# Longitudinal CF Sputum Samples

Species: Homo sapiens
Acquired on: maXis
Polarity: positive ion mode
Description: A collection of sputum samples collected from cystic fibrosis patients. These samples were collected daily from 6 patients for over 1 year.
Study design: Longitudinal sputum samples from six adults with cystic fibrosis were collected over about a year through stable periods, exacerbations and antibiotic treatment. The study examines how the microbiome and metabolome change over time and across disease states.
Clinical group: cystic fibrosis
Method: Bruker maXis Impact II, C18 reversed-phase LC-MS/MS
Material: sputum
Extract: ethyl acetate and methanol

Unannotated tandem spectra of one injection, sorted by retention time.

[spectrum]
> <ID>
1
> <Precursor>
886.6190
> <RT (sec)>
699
#m/z	intensidade
166.0854	0.040
184.0738	0.422
185.0762	0.044
195.0883	0.038
207.0976	0.051
283.0213	0.038
309.1710	0.040
327.1385	0.043
425.2235	0.037
439.2226	0.036
466.1640	0.042
521.2372	0.040
805.5690	0.042
817.5766	0.048
882.7322	0.043
883.7473	0.043
884.6078	0.626
886.6219	1.000

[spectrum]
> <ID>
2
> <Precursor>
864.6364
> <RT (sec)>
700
#m/z	intensidade
184.0711	0.434
264.2672	0.626
265.2709	0.177
282.2759	0.191
284.2939	0.183
490.4944	0.118
502.4995	0.182
503.5030	0.161
504.5052	0.119
520.5048	0.660
521.5119	0.203
522.5156	0.513
523.5264	0.371
524.5324	0.110
540.5356	1.000
541.5387	0.367
542.5446	0.114
845.5925	0.122

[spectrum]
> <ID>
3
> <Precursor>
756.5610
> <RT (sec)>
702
#m/z	intensidade
146.9850	0.045
184.0723	1.000
339.2830	0.123
361.2742	0.062
551.4948	0.082
573.4792	0.044
574.4877	0.042
617.5865	0.044
697.4752	0.076
698.4727	0.051
711.3829	0.216
711.5196	0.054
712.3768	0.352
713.3809	0.132
714.3882	0.046

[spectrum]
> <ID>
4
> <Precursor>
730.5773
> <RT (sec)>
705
#m/z	intensidade
81.0711	0.096
95.0860	0.132
167.1088	0.091
184.0732	1.000
195.1032	0.087
239.1264	0.069
265.2519	0.163
300.2544	0.080
307.2963	0.113
337.2697	0.142
338.2776	0.071
339.2899	0.656
340.2933	0.227
392.2923	0.260
589.5560	0.112
590.5543	0.104
591.5670	0.089
727.5383	0.077

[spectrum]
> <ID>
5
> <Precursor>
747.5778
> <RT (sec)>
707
#m/z	intensidade
107.0837	0.042
125.0009	0.067
161.1296	0.045
164.0011	0.043
184.0722	1.000
185.0765	0.154
605.5568	0.319
606.5638	0.195
745.5762	0.047

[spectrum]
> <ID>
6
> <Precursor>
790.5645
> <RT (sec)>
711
#m/z	intensidade
98.9833	0.055
146.9840	0.115
184.0757	1.000
585.5236	0.061
605.5433	0.320
629.5673	0.048
725.5440	0.060
731.5064	0.070
732.5077	0.049
735.5662	0.059
788.5924	0.049

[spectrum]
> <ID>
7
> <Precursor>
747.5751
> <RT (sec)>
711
#m/z	intensidade
105.0633	0.049
184.0736	1.000
186.0820	0.064
191.1721	0.045
287.2742	0.041
308.2899	0.046
311.3155	0.051
329.1649	0.062
361.2801	0.045
463.2728	0.043
604.5292	0.047
605.5499	0.343
606.5523	0.203
606.5974	0.066
607.4926	0.066

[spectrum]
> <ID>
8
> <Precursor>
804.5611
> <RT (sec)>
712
#m/z	intensidade
106.0765	0.086
121.0010	0.090
164.0096	0.134
176.9921	0.086
184.0717	1.000
221.1867	0.058
361.2612	0.074
390.3219	0.057
473.3070	0.057
490.2395	0.059
524.3546	0.056
622.4915	0.089
661.5505	0.063
745.4803	0.221
748.4756	0.069
761.5454	0.084
777.6000	0.068
802.5607	0.071

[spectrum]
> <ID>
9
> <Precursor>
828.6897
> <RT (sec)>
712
#m/z	intensidade
127.0026	0.044
146.9806	0.052
184.0723	1.000
185.0767	0.059
647.5011	0.067
782.5300	0.046
797.5052	0.042
805.5425	0.044
826.6761	0.148
828.6952	0.159

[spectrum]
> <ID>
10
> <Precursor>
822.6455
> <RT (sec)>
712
#m/z	intensidade
146.9804	0.117
164.0033	0.084
164.9915	0.047
184.0728	1.000
184.1070	0.076
249.1544	0.050
254.2933	0.047
313.1647	0.059
324.2256	0.045
757.5336	0.046
759.5548	0.076
762.5599	0.065
763.5714	0.057
806.5549	0.044
820.6143	0.114
822.6450	0.050

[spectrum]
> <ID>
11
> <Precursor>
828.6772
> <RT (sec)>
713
#m/z	intensidade
154.1302	0.057
184.0733	1.000
185.0769	0.124
351.2519	0.047
483.3345	0.048
625.5120	0.040
647.4917	0.058
824.4512	0.042
826.5682	0.050
826.6682	0.100
828.6843	0.119

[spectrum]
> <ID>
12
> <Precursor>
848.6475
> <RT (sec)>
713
#m/z	intensidade
120.9655	0.060
184.0730	1.000
185.0797	0.061
224.2117	0.063
319.1889	0.063
337.1099	0.052
339.2897	0.061
643.6209	0.060
645.6308	0.093
789.5731	0.109
791.5773	0.106

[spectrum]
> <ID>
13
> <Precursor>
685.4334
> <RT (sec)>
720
#m/z	intensidade
124.0843	0.062
129.0595	0.060
166.0593	0.057
181.0832	0.167
195.1009	0.065
207.0967	0.053
209.0787	0.092
221.1150	0.070
236.1319	0.052
251.1361	0.077
297.0987	0.054
323.2368	0.070
341.1566	0.064
375.1554	0.069
381.1867	0.085
474.2568	0.069
683.5286	0.116
685.4360	1.000

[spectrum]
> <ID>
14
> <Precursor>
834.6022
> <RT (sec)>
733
#m/z	intensidade
184.0727	1.000
647.4977	0.129
649.5139	0.097
651.5420	0.094
652.6028	0.051
747.4808	0.055
771.5015	0.045
772.5047	0.066
773.5104	0.062
775.5229	0.106
776.5908	0.056
777.5991	0.063
830.5748	0.074
831.5710	0.140
831.7173	0.065
832.5767	0.081
832.7076	0.059
834.5908	0.170

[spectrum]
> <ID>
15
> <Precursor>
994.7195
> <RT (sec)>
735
#m/z	intensidade
137.0930	0.015
239.1124	0.013
255.1170	0.018
277.1428	0.022
359.0505	0.012
445.1253	0.013
512.2100	0.018
524.1891	0.012
730.5693	0.012
740.5488	0.015
747.5101	0.014
790.5583	0.012
820.6062	0.015
828.6152	0.012
829.6855	0.014
992.6741	0.012
992.7176	0.020
994.7193	1.000

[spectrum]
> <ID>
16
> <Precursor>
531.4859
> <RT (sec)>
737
#m/z	intensidade
81.0707	0.083
99.0434	0.103
121.0605	0.151
121.1025	0.140
135.1519	0.100
151.0868	0.086
165.1310	0.099
187.1516	0.091
251.1250	0.108
279.0832	0.121
283.2605	0.155
321.1667	0.122
367.1907	0.101
419.2701	0.117
429.3644	0.088
529.2448	0.136
529.4580	0.097
531.4828	1.000

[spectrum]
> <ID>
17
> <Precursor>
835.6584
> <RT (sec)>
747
#m/z	intensidade
146.9833	0.118
184.0722	1.000
185.0772	0.120
648.4984	0.092
651.5341	0.071
652.5366	0.109
652.6087	0.118
747.4883	0.083
773.5040	0.102
775.5193	0.108
776.5425	0.064
776.5930	0.112
777.5928	0.112
831.5636	0.072
832.5886	0.108
833.5782	0.127
833.6198	0.087
835.6539	0.140

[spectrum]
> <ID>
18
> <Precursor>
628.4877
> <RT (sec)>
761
#m/z	intensidade
137.0603	0.066
163.1079	0.063
181.0831	0.078
187.1275	0.062
205.1219	0.064
222.1189	0.057
250.1228	0.064
252.1274	0.077
253.0998	0.120
267.1346	0.072
284.2975	0.092
349.3557	0.065
371.1927	0.060
393.2155	0.058
560.5012	1.000
561.5056	0.327
562.4987	0.058
613.6172	0.072

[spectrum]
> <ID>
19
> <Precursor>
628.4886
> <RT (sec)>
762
#m/z	intensidade
123.0420	0.156
139.0735	0.096
143.0691	0.084
149.0236	0.094
179.0802	0.081
179.1062	0.111
191.0732	0.087
209.0877	0.179
253.1016	0.117
255.1215	0.115
258.1117	0.082
266.2831	0.109
271.1492	0.084
311.1409	0.112
383.2107	0.086
560.5010	1.000
561.5114	0.276
562.5180	0.093

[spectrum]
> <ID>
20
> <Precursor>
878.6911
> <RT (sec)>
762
#m/z	intensidade
184.0747	1.000
185.0763	0.071
237.1131	0.053
342.1964	0.054
343.1744	0.078
485.2150	0.056
560.5083	0.084
695.6658	0.067
808.5958	0.053
809.5948	0.069
810.5832	0.087
817.6092	0.163
818.5975	0.104
819.6155	0.127
820.6254	0.126
821.6405	0.072
876.6707	0.129
878.6932	0.425

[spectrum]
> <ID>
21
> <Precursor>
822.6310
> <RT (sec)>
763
#m/z	intensidade
86.0967	0.070
146.9795	0.092
184.0726	1.000
759.4852	0.043
760.5256	0.048
761.5408	0.082
762.5481	0.055
763.5671	0.064
765.5933	0.052
820.6139	0.110
822.6222	0.105

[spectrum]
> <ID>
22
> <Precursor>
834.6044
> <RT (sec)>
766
#m/z	intensidade
146.9811	0.149
164.0097	0.097
184.0717	1.000
185.0807	0.073
647.4948	0.123
648.4960	0.126
651.5285	0.190
652.5313	0.074
693.6124	0.083
773.5067	0.081
776.5350	0.075
776.5897	0.151
777.5285	0.088
777.5869	0.129
830.5747	0.126
831.5568	0.084
832.5969	0.181
834.5943	0.213

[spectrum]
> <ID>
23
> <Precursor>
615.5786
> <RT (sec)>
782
#m/z	intensidade
123.0403	0.129
142.1004	0.079
164.0797	0.063
183.0829	0.066
195.1011	0.116
197.0710	0.060
221.1490	0.067
255.1700	0.059
268.1331	0.059
282.2827	0.063
294.1362	0.062
319.2248	0.059
411.1787	0.064
415.1678	0.065
555.3737	0.072
556.3584	0.060
613.5419	0.120
615.5756	1.000

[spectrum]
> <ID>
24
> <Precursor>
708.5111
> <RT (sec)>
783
#m/z	intensidade
109.1018	0.081
184.0720	0.340
297.1707	0.060
301.1796	0.052
361.2384	0.062
439.2116	0.104
495.2682	0.641
496.2715	0.290
551.3275	1.000
552.3364	0.236
553.3435	0.090
607.3894	0.801
608.4052	0.320
609.3994	0.099
663.4518	0.649
664.4563	0.271
665.4543	0.108
687.5845	0.052

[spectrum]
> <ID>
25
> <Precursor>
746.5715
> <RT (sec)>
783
#m/z	intensidade
120.9680	0.042
164.0080	0.144
184.0730	1.000
185.0737	0.050
463.2189	0.054
605.4886	0.043
605.5526	0.220
606.5541	0.103
703.4675	0.060
705.4708	0.043

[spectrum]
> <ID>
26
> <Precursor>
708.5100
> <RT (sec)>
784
#m/z	intensidade
184.0730	0.155
185.0761	0.068
440.1994	0.051
495.2661	0.670
496.2681	0.255
497.2718	0.066
551.3287	1.000
552.3323	0.423
607.3927	0.937
608.3935	0.612
609.4034	0.066
663.4527	0.603
664.4567	0.436
665.4588	0.096
687.4315	0.058

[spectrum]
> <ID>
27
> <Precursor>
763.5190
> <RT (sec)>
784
#m/z	intensidade
101.0706	0.332
146.9837	0.082
164.0095	0.072
184.0734	1.000
185.0756	0.042
625.5153	0.059
705.4785	0.126
761.5999	0.072

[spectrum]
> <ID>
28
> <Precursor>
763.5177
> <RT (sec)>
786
#m/z	intensidade
100.1157	0.111
101.0709	0.411
146.9818	0.055
184.0724	1.000
185.0757	0.078
705.4771	0.052
706.4749	0.055
760.5804	0.075

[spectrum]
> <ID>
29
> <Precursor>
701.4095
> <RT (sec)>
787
#m/z	intensidade
184.0730	1.000
185.0808	0.064
309.1310	0.041
337.2731	0.095
339.2863	0.332
364.2629	0.043
514.4539	0.048
515.4590	0.044
639.4519	0.046
685.4348	0.243
686.4328	0.115
701.4112	0.189

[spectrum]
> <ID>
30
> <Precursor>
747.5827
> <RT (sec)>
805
#m/z	intensidade
184.0729	0.854
185.0782	0.054
339.2896	0.041
361.2746	0.138
387.2911	0.062
603.5373	0.091
604.5322	0.063
605.5489	1.000
606.5526	0.421
607.5540	0.120
609.5155	0.056
719.3743	0.051
719.5500	0.058
719.7183	0.056
719.8872	0.071
720.2167	0.041
744.5834	0.062

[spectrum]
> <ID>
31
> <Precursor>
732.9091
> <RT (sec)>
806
#m/z	intensidade
136.0809	0.070
184.0740	0.860
307.2967	0.085
338.2752	0.081
339.2897	1.000
340.2901	0.276
341.2948	0.070
392.2924	0.369
393.2941	0.112
474.9135	0.060
588.5319	0.062
589.5530	0.355
590.5576	0.194
591.5676	0.350
592.5734	0.136
723.7134	0.076
730.5725	0.219
732.9102	0.505

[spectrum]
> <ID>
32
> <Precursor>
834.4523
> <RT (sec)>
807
#m/z	intensidade
86.0954	0.155
184.0715	1.000
201.1204	0.151
361.2645	0.307
390.3108	0.138
474.3782	0.219
605.5547	0.179
606.5361	0.209
653.5575	0.133
688.4070	0.317
689.4145	0.284
695.6257	0.197
743.0757	0.164
778.2504	0.140
810.0568	0.148
826.4555	0.136
830.6957	0.179
831.6854	0.209

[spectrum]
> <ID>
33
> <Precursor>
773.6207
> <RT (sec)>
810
#m/z	intensidade
136.0772	0.096
159.0827	0.055
184.0724	1.000
200.1385	0.050
215.1461	0.051
448.6998	0.051
591.5633	0.126
682.3633	0.047
688.9175	0.056
734.5446	0.047
738.2179	0.055
748.6140	0.047
769.7313	0.076
770.5980	0.047
771.2444	0.052
771.5387	0.051
771.6035	0.097
773.6252	0.150
